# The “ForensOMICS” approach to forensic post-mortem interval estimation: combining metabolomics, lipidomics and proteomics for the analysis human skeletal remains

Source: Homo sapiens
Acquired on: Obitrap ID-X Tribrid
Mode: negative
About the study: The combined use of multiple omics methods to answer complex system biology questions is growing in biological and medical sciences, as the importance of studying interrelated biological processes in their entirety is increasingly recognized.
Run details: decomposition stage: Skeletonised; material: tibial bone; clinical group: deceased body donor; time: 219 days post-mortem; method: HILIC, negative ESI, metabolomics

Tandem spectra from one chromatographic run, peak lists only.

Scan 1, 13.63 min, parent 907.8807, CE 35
(100.875, 2) / (100.878, 2) / (124.082, 1) / (162.991, 2) / (255.231, 31) / (261.786, 2) / (265.251, 2) / (283.262, 21) / (435.372, 2) / (508.494, 2) / (528.911, 2) / (635.094, 3) / (907.881, 100)

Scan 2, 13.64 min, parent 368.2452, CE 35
(140.905, 22) / (224.076, 27) / (266.294, 24) / (296.096, 43) / (324.091, 100) / (332.263, 30)

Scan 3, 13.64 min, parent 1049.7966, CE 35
(119.127, 54) / (158.884, 64) / (181.064, 80) / (192.860, 67) / (200.244, 67) / (215.100, 78) / (290.898, 83) / (365.244, 100) / (366.012, 86)

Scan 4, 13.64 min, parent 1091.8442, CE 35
(103.973, 45) / (134.854, 67) / (156.175, 67) / (170.070, 67) / (239.853, 89) / (321.199, 89) / (397.373, 89) / (760.650, 93) / (849.898, 100)

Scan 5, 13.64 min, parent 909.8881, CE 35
(100.858, 4) / (147.901, 5) / (148.962, 5) / (255.232, 20) / (256.235, 10) / (257.241, 6) / (283.263, 13) / (284.266, 13) / (307.209, 7) / (313.124, 6) / (909.888, 100)

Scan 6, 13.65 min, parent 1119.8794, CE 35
(169.892, 5) / (182.074, 4) / (307.144, 5) / (351.913, 5) / (369.858, 5) / (373.780, 5) / (495.713, 5) / (514.555, 6) / (629.582, 5) / (638.523, 5) / (659.496, 6) / (725.220, 5) / (941.781, 100) / (1055.867, 9)

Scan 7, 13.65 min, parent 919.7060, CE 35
(741.604, 21) / (742.606, 100) / (874.702, 44)

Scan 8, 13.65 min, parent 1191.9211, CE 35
(150.820, 11) / (156.806, 11) / (207.896, 13) / (377.408, 15) / (506.388, 15) / (507.408, 17) / (543.604, 17) / (573.907, 15) / (1014.822, 100) / (1056.869, 82) / (1136.322, 16) / (1147.261, 16)

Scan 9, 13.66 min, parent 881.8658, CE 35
(105.046, 10) / (120.876, 10) / (150.186, 13) / (255.231, 15) / (283.262, 81) / (387.089, 13) / (670.825, 15) / (767.764, 14) / (835.654, 21) / (881.865, 100)

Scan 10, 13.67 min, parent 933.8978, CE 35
(102.932, 3) / (119.048, 3) / (173.191, 4) / (176.038, 4) / (255.231, 6) / (281.247, 19) / (283.262, 24) / (352.936, 5) / (418.127, 5) / (479.049, 5) / (558.067, 5) / (607.281, 5) / (903.207, 5) / (933.896, 100)

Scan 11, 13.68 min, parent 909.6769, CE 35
(100.972, 50) / (150.846, 72) / (162.990, 78) / (222.968, 89) / (224.887, 100) / (255.232, 98) / (655.699, 97) / (701.520, 98) / (836.594, 94)

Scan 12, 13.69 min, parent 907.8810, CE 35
(100.875, 1) / (100.879, 2) / (255.231, 25) / (265.252, 1) / (269.247, 1) / (283.262, 27) / (907.881, 100)

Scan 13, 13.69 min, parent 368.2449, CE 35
(199.044, 49) / (203.185, 32) / (224.076, 93) / (296.097, 79) / (324.092, 100)

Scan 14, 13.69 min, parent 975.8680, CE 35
(144.882, 8) / (152.127, 10) / (152.817, 8) / (186.060, 10) / (221.125, 10) / (255.232, 48) / (283.263, 55) / (378.120, 12) / (430.943, 10) / (541.401, 10) / (655.961, 11) / (662.330, 14) / (889.988, 11) / (907.881, 100) / (975.868, 71)

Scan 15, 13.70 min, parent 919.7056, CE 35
(741.605, 20) / (742.607, 100) / (874.703, 35)

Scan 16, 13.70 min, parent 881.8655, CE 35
(97.956, 12) / (107.003, 14) / (152.952, 24) / (207.022, 25) / (255.231, 62) / (256.235, 42) / (283.262, 100) / (284.266, 79) / (488.950, 22) / (547.096, 25)

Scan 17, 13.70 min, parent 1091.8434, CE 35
(107.055, 61) / (107.087, 47) / (110.979, 53) / (156.953, 63) / (186.056, 67) / (194.126, 81) / (248.053, 76) / (321.662, 100) / (674.684, 90) / (694.618, 84) / (803.356, 98) / (991.648, 99)

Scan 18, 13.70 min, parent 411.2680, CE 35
(78.918, 100) / (99.942, 36) / (201.115, 35) / (202.228, 39)

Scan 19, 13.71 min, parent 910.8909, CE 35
(192.115, 14) / (214.759, 15) / (255.231, 22) / (256.236, 15) / (277.879, 14) / (283.262, 20) / (346.670, 15) / (569.528, 17) / (669.246, 16) / (704.956, 19) / (723.140, 17) / (840.360, 18) / (910.889, 100)

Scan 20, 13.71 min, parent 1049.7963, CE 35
(107.053, 61) / (120.095, 71) / (138.181, 76) / (167.136, 75) / (221.871, 80) / (354.421, 98) / (380.657, 94) / (390.866, 96) / (445.809, 97) / (678.776, 100) / (864.859, 97)

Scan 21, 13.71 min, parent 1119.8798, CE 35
(148.851, 4) / (387.825, 6) / (414.407, 6) / (459.321, 7) / (583.112, 5) / (600.875, 7) / (941.779, 100) / (1055.868, 8) / (1086.894, 6)

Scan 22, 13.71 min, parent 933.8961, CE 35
(121.047, 2) / (159.013, 2) / (173.944, 2) / (255.231, 5) / (281.247, 39) / (283.262, 15) / (471.934, 3) / (933.896, 100)

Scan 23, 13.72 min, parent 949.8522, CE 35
(97.988, 7) / (107.984, 8) / (116.089, 9) / (120.903, 8) / (137.934, 9) / (174.080, 11) / (201.033, 11) / (210.019, 12) / (226.119, 13) / (255.231, 32) / (283.263, 37) / (524.145, 13) / (525.366, 13) / (709.720, 15) / (881.864, 100) / (949.851, 68)

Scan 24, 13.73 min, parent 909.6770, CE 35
(117.105, 51) / (119.004, 52) / (122.034, 58) / (133.006, 58) / (133.155, 63) / (141.099, 75) / (142.834, 57) / (182.052, 70) / (204.982, 80) / (283.262, 82) / (334.691, 77) / (351.001, 85) / (369.894, 100) / (407.890, 78) / (430.272, 84) / (831.960, 93)

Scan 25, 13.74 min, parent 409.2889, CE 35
(77.307, 13) / (82.846, 12) / (83.276, 15) / (88.107, 14) / (88.292, 12) / (104.260, 12) / (147.292, 17) / (147.301, 16) / (147.310, 63) / (147.321, 29) / (147.330, 23) / (147.338, 18) / (147.347, 15) / (173.407, 100) / (202.358, 13) / (214.572, 13) / (219.046, 13) / (313.350, 14)

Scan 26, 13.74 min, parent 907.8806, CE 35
(100.875, 2) / (100.879, 2) / (255.231, 25) / (265.253, 2) / (281.247, 6) / (283.262, 38) / (907.881, 100)

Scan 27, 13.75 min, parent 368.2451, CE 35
(181.033, 62) / (224.076, 91) / (275.713, 45) / (296.097, 62) / (324.092, 100)

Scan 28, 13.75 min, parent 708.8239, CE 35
(118.121, 70) / (128.945, 74) / (164.927, 97) / (174.956, 100) / (198.871, 68) / (269.988, 66) / (440.494, 70) / (501.361, 70) / (633.793, 71)

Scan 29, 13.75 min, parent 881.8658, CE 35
(97.984, 2) / (97.988, 2) / (255.231, 26) / (283.262, 41) / (881.864, 100)

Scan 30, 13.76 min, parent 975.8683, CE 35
(137.014, 14) / (176.972, 15) / (255.231, 22) / (283.263, 44) / (328.039, 17) / (333.955, 21) / (343.081, 19) / (382.802, 16) / (556.164, 16) / (907.880, 100) / (975.864, 52)

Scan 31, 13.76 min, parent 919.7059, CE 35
(741.604, 23) / (742.607, 100) / (874.703, 41)

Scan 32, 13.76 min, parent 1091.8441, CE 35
(115.087, 53) / (116.065, 58) / (124.143, 57) / (226.868, 85) / (305.066, 83) / (336.686, 94) / (339.967, 88) / (367.245, 87) / (436.898, 89) / (540.195, 86) / (593.058, 98) / (719.473, 100) / (775.961, 88)

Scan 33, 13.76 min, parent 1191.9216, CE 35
(110.079, 9) / (167.046, 14) / (181.858, 13) / (213.959, 13) / (243.864, 12) / (377.707, 14) / (682.700, 17) / (788.447, 16) / (968.385, 19) / (997.789, 24) / (1013.818, 100) / (1055.868, 87)

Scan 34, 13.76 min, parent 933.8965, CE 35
(127.871, 3) / (138.888, 3) / (186.234, 3) / (237.227, 3) / (265.330, 3) / (281.247, 46) / (283.262, 11) / (291.047, 3) / (311.867, 4) / (341.779, 3) / (343.186, 3) / (540.726, 3) / (578.170, 3) / (579.029, 3) / (630.981, 3) / (699.628, 3) / (819.573, 4) / (933.896, 100)

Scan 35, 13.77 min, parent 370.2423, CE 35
(64.045, 66) / (80.972, 85) / (112.985, 100) / (129.976, 76) / (210.926, 67)

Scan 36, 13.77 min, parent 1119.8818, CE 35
(127.082, 4) / (141.183, 4) / (151.153, 5) / (159.960, 4) / (197.972, 5) / (240.736, 5) / (365.869, 6) / (405.730, 6) / (449.249, 6) / (539.715, 6) / (619.795, 6) / (629.293, 6) / (693.362, 5) / (895.937, 6) / (941.781, 100) / (1055.859, 9)

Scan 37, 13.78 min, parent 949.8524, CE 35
(100.977, 8) / (136.025, 10) / (147.180, 11) / (236.864, 13) / (252.823, 13) / (255.232, 35) / (283.263, 48) / (393.651, 14) / (433.843, 16) / (650.555, 15) / (881.865, 100) / (949.852, 57)

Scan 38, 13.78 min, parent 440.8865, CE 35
(105.075, 6) / (114.001, 7) / (118.965, 7) / (146.960, 33) / (167.216, 5) / (174.955, 100) / (300.077, 5) / (304.912, 74) / (331.382, 7)

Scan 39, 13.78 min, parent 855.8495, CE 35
(95.097, 3) / (192.835, 4) / (255.231, 29) / (283.262, 31) / (380.811, 5) / (559.913, 5) / (753.193, 5) / (790.125, 5) / (793.582, 5) / (855.849, 100)

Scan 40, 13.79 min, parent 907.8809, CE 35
(100.875, 2) / (100.878, 2) / (101.994, 1) / (114.910, 1) / (186.894, 2) / (188.130, 2) / (217.789, 2) / (219.218, 2) / (234.030, 2) / (255.231, 19) / (281.247, 20) / (283.262, 33) / (450.187, 2) / (612.138, 3) / (702.261, 3) / (807.235, 3) / (907.881, 100)

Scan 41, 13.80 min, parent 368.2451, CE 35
(172.796, 31) / (224.076, 70) / (296.096, 73) / (324.092, 100)

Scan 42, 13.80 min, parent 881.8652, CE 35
(97.988, 2) / (255.231, 28) / (269.246, 2) / (283.262, 40) / (881.864, 100)

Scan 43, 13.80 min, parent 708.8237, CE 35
(164.927, 49) / (174.956, 100) / (178.148, 30) / (194.777, 38) / (215.821, 32) / (232.915, 67) / (242.943, 67) / (300.901, 32) / (304.063, 36) / (489.522, 40)

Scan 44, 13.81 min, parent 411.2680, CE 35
(65.013, 34) / (70.095, 34) / (78.918, 100) / (87.097, 38) / (153.014, 39) / (196.048, 37) / (214.783, 38) / (225.982, 35) / (297.258, 35) / (312.027, 38) / (381.757, 40)

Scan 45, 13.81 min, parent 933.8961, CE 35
(108.971, 4) / (124.036, 5) / (135.884, 6) / (237.054, 6) / (281.247, 42) / (316.994, 8) / (351.368, 8) / (435.104, 8) / (508.504, 8) / (581.594, 8) / (641.627, 9) / (657.761, 7) / (933.896, 100)

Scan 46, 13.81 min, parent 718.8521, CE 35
(174.956, 100) / (180.187, 19) / (242.943, 45) / (310.929, 32) / (333.290, 18) / (378.919, 45) / (468.240, 23) / (549.072, 20) / (588.930, 21) / (629.122, 19) / (650.394, 21)

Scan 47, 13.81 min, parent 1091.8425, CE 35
(103.863, 50) / (177.118, 85) / (203.946, 100) / (266.219, 88) / (300.787, 86) / (435.827, 96) / (487.369, 91)

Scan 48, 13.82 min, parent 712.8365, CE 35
(108.907, 15) / (127.898, 14) / (139.149, 16) / (146.961, 18) / (155.957, 17) / (174.956, 65) / (304.915, 100) / (349.807, 17) / (372.901, 21) / (440.890, 24) / (448.836, 16) / (550.713, 16) / (618.829, 19)

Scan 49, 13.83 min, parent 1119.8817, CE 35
(133.893, 4) / (181.068, 4) / (231.890, 5) / (235.814, 5) / (238.855, 4) / (252.765, 5) / (656.528, 5) / (691.846, 5) / (720.241, 6) / (897.043, 6) / (941.780, 100) / (983.810, 6)

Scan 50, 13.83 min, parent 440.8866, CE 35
(76.928, 5) / (112.886, 5) / (146.960, 36) / (157.842, 6) / (174.955, 100) / (304.912, 88) / (394.843, 7)

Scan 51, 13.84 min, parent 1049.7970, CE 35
(137.048, 49) / (149.058, 47) / (280.814, 66) / (288.995, 61) / (307.683, 59) / (358.202, 69) / (409.363, 72) / (434.316, 79) / (461.277, 87) / (472.209, 68) / (599.777, 72) / (624.321, 68) / (959.360, 100)

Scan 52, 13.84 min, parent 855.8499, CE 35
(95.097, 3) / (113.967, 2) / (128.102, 2) / (131.094, 3) / (169.938, 3) / (176.216, 3) / (183.776, 3) / (193.766, 3) / (255.231, 30) / (283.262, 33) / (492.965, 3) / (626.701, 4) / (855.849, 100)

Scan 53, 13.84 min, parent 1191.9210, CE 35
(129.055, 13) / (137.009, 10) / (138.924, 11) / (160.912, 13) / (409.404, 16) / (524.402, 16) / (534.450, 17) / (576.577, 17) / (972.770, 16) / (1013.819, 84) / (1055.866, 100)

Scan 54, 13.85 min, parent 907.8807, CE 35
(95.120, 2) / (114.991, 3) / (115.106, 3) / (129.031, 3) / (136.841, 3) / (143.153, 3) / (144.952, 3) / (242.005, 4) / (255.232, 6) / (277.213, 4) / (281.062, 4) / (281.247, 31) / (283.263, 11) / (494.153, 4) / (622.019, 5) / (907.881, 100)

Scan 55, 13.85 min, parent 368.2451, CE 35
(102.002, 27) / (129.933, 29) / (199.045, 30) / (224.076, 86) / (296.097, 65) / (324.092, 100)

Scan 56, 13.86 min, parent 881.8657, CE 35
(97.988, 3) / (167.109, 4) / (235.043, 3) / (255.231, 26) / (281.248, 10) / (283.263, 36) / (458.874, 4) / (605.463, 4) / (701.562, 4) / (881.865, 100)

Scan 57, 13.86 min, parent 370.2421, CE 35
(68.995, 88) / (102.041, 38) / (107.098, 38) / (112.985, 100) / (128.149, 39) / (134.063, 38) / (161.923, 44) / (274.017, 40)

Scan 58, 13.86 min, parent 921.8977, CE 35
(255.230, 5) / (269.247, 22) / (283.263, 19) / (296.930, 5) / (425.054, 4) / (741.603, 16) / (742.607, 26) / (743.606, 100) / (875.703, 46) / (921.897, 58)

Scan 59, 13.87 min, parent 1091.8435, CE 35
(136.979, 61) / (149.907, 77) / (162.881, 76) / (166.201, 75) / (206.984, 75) / (236.096, 91) / (303.778, 82) / (346.080, 99) / (366.819, 100)

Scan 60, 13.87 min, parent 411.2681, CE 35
(65.016, 29) / (78.918, 100) / (114.891, 27) / (129.006, 27) / (202.015, 35) / (305.066, 31)
